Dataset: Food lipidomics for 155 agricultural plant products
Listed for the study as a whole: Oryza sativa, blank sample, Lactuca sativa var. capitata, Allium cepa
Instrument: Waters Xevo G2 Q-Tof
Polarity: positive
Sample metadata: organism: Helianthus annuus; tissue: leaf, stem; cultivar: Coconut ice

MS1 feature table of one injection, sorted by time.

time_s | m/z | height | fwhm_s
717 | 450.353 | 3.2e2 | 2
717 | 716.535 | 3.8e2 | 2
718 | 171.145 | 6.9e2 | 2
718 | 118.088 | 3.6e2 | 6
718 | 427.386 | 3.5e2 | 2
718 | 714.506 | 9.8e2 | 4
718 | 688.481 | 6.7e2 | 3
719 | 712.487 | 1.1e3 | 4
719 | 149.025 | 8.8e2 | 11
719 | 872.579 | 4.4e2 | 2
719 | 715.515 | 4.2e2 | 3
719 | 893.534 | 4.5e2 | 3
720 | 190.957 | 7.6e2 | 7
720 | 128.109 | 3.1e2 | 5
720 | 171.150 | 3.7e2 | 2
720 | 713.496 | 3.7e2 | 5
721 | 195.126 | 8.4e2 | 2
721 | 188.962 | 5.3e2 | 2
721 | 756.553 | 3.6e2 | 4
721 | 147.935 | 6.9e2 | 2
721 | 872.564 | 4.5e2 | 1
721 | 118.091 | 3.1e2 | 2
721 | 241.205 | 6.1e2 | 2
722 | 129.100 | 4.4e2 | 2
723 | 129.104 | 5.7e2 | 2
723 | 1571.477 | 4.4e2 | 1
723 | 717.445 | 3.5e2 | 1
723 | 794.761 | 5.1e2 | 4
723 | 716.535 | 4.0e2 | 4
723 | 207.161 | 3.7e2 | 3
723 | 128.113 | 3.4e2 | 3
723 | 188.958 | 8.9e2 | 8
723 | 872.586 | 3.5e2 | 4
723 | 118.087 | 3.9e2 | 3
724 | 392.287 | 6.3e2 | 8
724 | 171.151 | 4.0e2 | 3
724 | 169.131 | 7.6e2 | 1
724 | 129.100 | 4.3e2 | 1
724 | 125.107 | 4.3e2 | 3
724 | 835.801 | 3.8e2 | 2
